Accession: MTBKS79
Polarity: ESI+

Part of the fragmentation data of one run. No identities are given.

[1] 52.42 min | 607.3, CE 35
• 547.3 → 100,
• 548.3 → 20,
• 575.3 → 5

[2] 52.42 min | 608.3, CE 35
• 547.3 → 100,
• 548.3 → 54,
• 549.4 → 6,
• 575.3 → 6,
• 576.2 → 3

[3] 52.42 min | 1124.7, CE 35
• 994.6 → 6,
• 995.7 → 7,
• 1038.7 → 4,
• 1065.7 → 78,
• 1066.6 → 100,
• 1096.7 → 4,
• 1105.7 → 16,
• 1106.7 → 27

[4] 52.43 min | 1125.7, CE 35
• 995.7 → 6,
• 996.6 → 7,
• 1038.6 → 3,
• 1039.7 → 4,
• 1065.9 → 11,
• 1066.7 → 94,
• 1067.6 → 100,
• 1097.8 → 4,
• 1106.6 → 25,
• 1107.7 → 28

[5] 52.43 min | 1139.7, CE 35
• 1010.5 → 5,
• 1053.6 → 4,
• 1081.0 → 8,
• 1081.6 → 100,
• 1111.6 → 4,
• 1121.6 → 41

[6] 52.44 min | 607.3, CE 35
• 547.3 → 100,
• 548.3 → 18,
• 575.2 → 6

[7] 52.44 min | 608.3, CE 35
• 547.4 → 100,
• 548.3 → 54,
• 549.4 → 4,
• 575.3 → 6,
• 576.3 → 3

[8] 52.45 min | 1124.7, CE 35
• 994.6 → 7,
• 995.6 → 6,
• 1038.7 → 3,
• 1065.7 → 100,
• 1066.6 → 83,
• 1095.7 → 4,
• 1105.7 → 21,
• 1106.7 → 21

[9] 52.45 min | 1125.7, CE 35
• 995.6 → 6,
• 996.6 → 6,
• 1038.7 → 3,
• 1039.6 → 3,
• 1066.6 → 100,
• 1067.6 → 87,
• 1097.6 → 3,
• 1106.6 → 21,
• 1107.7 → 23

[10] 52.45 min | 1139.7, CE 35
• 1010.6 → 4,
• 1053.6 → 4,
• 1081.6 → 100,
• 1111.7 → 3,
• 1121.6 → 38

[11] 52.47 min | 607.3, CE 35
• 547.3 → 100,
• 548.3 → 25,
• 575.2 → 5

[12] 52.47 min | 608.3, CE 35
• 547.4 → 100,
• 548.3 → 43,
• 549.4 → 3,
• 575.3 → 6,
• 579.3 → 3

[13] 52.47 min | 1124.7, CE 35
• 994.6 → 3,
• 995.7 → 7,
• 1038.8 → 3,
• 1065.6 → 50,
• 1066.6 → 100,
• 1096.7 → 4,
• 1105.8 → 14,
• 1106.7 → 23

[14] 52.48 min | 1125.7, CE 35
• 995.6 → 6,
• 996.6 → 8,
• 1039.8 → 4,
• 1066.0 → 11,
• 1066.7 → 56,
• 1067.6 → 100,
• 1097.7 → 4,
• 1106.6 → 13,
• 1107.7 → 30

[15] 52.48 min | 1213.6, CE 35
• 386.4 → 26,
• 820.8 → 21,
• 920.1 → 44,
• 1152.5 → 100,
• 1180.5 → 48

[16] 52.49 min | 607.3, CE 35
• 547.3 → 100,
• 548.3 → 21,
• 575.3 → 6

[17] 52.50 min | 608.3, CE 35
• 547.3 → 100,
• 548.3 → 64,
• 549.4 → 6,
• 575.3 → 7,
• 576.2 → 4,
• 579.3 → 3

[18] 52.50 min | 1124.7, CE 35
• 994.6 → 7,
• 995.7 → 7,
• 1065.7 → 100,
• 1066.6 → 97,
• 1095.6 → 4,
• 1105.7 → 23,
• 1106.7 → 22

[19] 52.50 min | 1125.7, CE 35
• 995.6 → 6,
• 996.7 → 5,
• 1066.6 → 100,
• 1067.6 → 67,
• 1096.7 → 4,
• 1106.7 → 23,
• 1107.7 → 18

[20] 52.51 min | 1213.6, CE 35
• 885.9 → 100,
• 935.1 → 40,
• 936.4 → 27,
• 1185.1 → 44

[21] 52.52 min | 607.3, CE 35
• 547.2 → 100,
• 548.4 → 21,
• 575.3 → 5

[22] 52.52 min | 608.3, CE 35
• 547.4 → 100,
• 548.4 → 56,
• 549.3 → 5,
• 575.3 → 5,
• 576.3 → 4

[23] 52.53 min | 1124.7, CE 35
• 994.6 → 7,
• 995.6 → 5,
• 1037.7 → 4,
• 1038.7 → 4,
• 1065.6 → 86,
• 1066.6 → 100,
• 1095.6 → 4,
• 1096.7 → 4,
• 1105.7 → 20,
• 1106.7 → 25

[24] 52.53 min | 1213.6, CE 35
• 836.6 → 29,
• 933.1 → 17,
• 1040.8 → 25,
• 1182.2 → 100

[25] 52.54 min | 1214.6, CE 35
• 1045.8 → 100,
• 1154.4 → 93,
• 1185.1 → 39

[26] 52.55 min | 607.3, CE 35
• 547.3 → 100,
• 548.3 → 21,
• 575.2 → 5

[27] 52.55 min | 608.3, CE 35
• 547.3 → 100,
• 548.3 → 46,
• 549.3 → 3,
• 575.3 → 7

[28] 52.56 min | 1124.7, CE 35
• 994.6 → 8,
• 995.6 → 7,
• 1037.7 → 4,
• 1038.7 → 4,
• 1065.7 → 100,
• 1066.7 → 94,
• 1095.7 → 3,
• 1096.6 → 3,
• 1105.6 → 23,
• 1106.6 → 23

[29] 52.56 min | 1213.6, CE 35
• 818.5 → 100,
• 1180.6 → 28

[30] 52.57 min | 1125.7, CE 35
• 995.6 → 5,
• 996.7 → 8,
• 1039.8 → 3,
• 1066.0 → 14,
• 1066.8 → 76,
• 1067.7 → 100,
• 1097.6 → 5,
• 1106.8 → 17,
• 1107.8 → 26

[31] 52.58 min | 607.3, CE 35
• 547.3 → 100,
• 548.4 → 24,
• 575.3 → 6

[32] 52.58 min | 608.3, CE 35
• 547.3 → 100,
• 548.3 → 74,
• 549.4 → 7,
• 575.3 → 6,
• 576.3 → 4,
• 579.3 → 3

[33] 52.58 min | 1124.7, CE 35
• 994.6 → 8,
• 995.7 → 6,
• 1037.7 → 3,
• 1038.7 → 3,
• 1065.7 → 100,
• 1066.6 → 86,
• 1095.7 → 3,
• 1096.7 → 3,
• 1105.7 → 22,
• 1106.7 → 21

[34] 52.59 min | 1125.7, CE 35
• 995.6 → 5,
• 996.6 → 7,
• 1039.7 → 4,
• 1066.6 → 100,
• 1067.6 → 99,
• 1096.7 → 3,
• 1097.8 → 4,
• 1106.6 → 21,
• 1107.7 → 27

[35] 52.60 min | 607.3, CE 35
• 547.3 → 100,
• 548.3 → 20,
• 575.3 → 5

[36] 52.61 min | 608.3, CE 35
• 547.3 → 100,
• 548.3 → 48,
• 549.5 → 4,
• 575.3 → 6

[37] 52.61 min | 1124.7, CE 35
• 994.5 → 6,
• 995.7 → 6,
• 1037.7 → 4,
• 1038.7 → 5,
• 1065.7 → 95,
• 1066.7 → 100,
• 1095.7 → 3,
• 1096.6 → 3,
• 1105.7 → 21,
• 1106.7 → 24

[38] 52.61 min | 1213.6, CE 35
• 795.7 → 31,
• 925.8 → 100

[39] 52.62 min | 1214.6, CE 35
• 1196.8 → 100,
• 1198.9 → 27

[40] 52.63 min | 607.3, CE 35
• 547.3 → 100,
• 548.4 → 18,
• 575.3 → 6

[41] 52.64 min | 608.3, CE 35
• 547.3 → 100,
• 548.3 → 62,
• 549.3 → 5,
• 575.3 → 6,
• 576.3 → 4

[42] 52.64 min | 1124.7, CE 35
• 994.5 → 6,
• 995.6 → 7,
• 1037.7 → 4,
• 1038.7 → 5,
• 1065.8 → 97,
• 1066.7 → 100,
• 1096.8 → 5,
• 1105.7 → 18,
• 1106.7 → 31

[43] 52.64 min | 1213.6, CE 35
• 1044.7 → 100,
• 1213.5 → 75

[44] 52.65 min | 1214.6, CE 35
• 990.4 → 38,
• 1047.2 → 24,
• 1102.3 → 100,
• 1125.9 → 13,
• 1166.7 → 21,
• 1181.9 → 52,
• 1196.6 → 14

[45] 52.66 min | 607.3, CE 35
• 547.3 → 100,
• 548.4 → 20,
• 575.3 → 6

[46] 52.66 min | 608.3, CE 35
• 547.3 → 100,
• 548.3 → 47,
• 549.3 → 4,
• 575.3 → 6

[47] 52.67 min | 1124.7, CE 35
• 994.7 → 5,
• 995.6 → 7,
• 1038.6 → 5,
• 1065.7 → 58,
• 1066.7 → 100,
• 1096.7 → 4,
• 1105.7 → 13,
• 1106.6 → 28

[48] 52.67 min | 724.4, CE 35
• 317.2 → 61,
• 318.2 → 34,
• 366.4 → 40,
• 367.3 → 41,
• 447.4 → 17,
• 460.4 → 33,
• 463.2 → 35,
• 467.3 → 29,
• 492.5 → 19,
• 514.5 → 86,
• 523.2 → 45,
• 524.4 → 42,
• 525.3 → 36,
• 611.0 → 54,
• 611.7 → 51,
• 638.4 → 18,
• 705.4 → 70,
• 706.5 → 100

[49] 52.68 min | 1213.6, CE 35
• 858.3 → 77,
• 1114.9 → 100

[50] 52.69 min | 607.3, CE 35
• 547.3 → 100,
• 548.3 → 15,
• 575.3 → 6

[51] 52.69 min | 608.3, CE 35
• 547.3 → 100,
• 548.3 → 42,
• 575.3 → 6

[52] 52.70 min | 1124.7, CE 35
• 994.5 → 7,
• 995.6 → 7,
• 1037.6 → 3,
• 1038.7 → 4,
• 1065.7 → 86,
• 1066.6 → 100,
• 1095.8 → 3,
• 1096.7 → 3,
• 1105.7 → 19,
• 1106.7 → 25

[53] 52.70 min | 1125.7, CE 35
• 864.6 → 3,
• 995.6 → 8,
• 996.6 → 8,
• 1038.7 → 3,
• 1039.7 → 4,
• 1066.0 → 17,
• 1066.7 → 93,
• 1067.6 → 100,
• 1096.6 → 4,
• 1106.6 → 25,
• 1107.6 → 29

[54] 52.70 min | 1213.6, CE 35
• 780.5 → 52,
• 1044.7 → 75,
• 1181.7 → 73,
• 1196.6 → 100,
• 1213.7 → 83

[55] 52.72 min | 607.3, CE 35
• 547.3 → 100,
• 548.3 → 20,
• 575.3 → 6,
• 579.4 → 3

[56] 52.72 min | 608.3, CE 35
• 547.3 → 100,
• 548.3 → 44,
• 575.2 → 6,
• 576.3 → 3

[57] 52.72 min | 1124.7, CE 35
• 994.6 → 7,
• 995.6 → 7,
• 1038.7 → 4,
• 1065.7 → 100,
• 1066.6 → 93,
• 1095.6 → 3,
• 1096.7 → 3,
• 1105.7 → 21,
• 1106.7 → 24

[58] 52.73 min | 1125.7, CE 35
• 995.7 → 5,
• 996.7 → 7,
• 1039.7 → 4,
• 1066.6 → 79,
• 1067.6 → 100,
• 1097.7 → 3,
• 1106.7 → 16,
• 1107.7 → 28

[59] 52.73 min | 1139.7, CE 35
• 1010.6 → 4,
• 1053.6 → 3,
• 1081.6 → 100,
• 1121.6 → 40

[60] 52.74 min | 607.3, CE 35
• 547.3 → 100,
• 548.3 → 18,
• 575.3 → 6
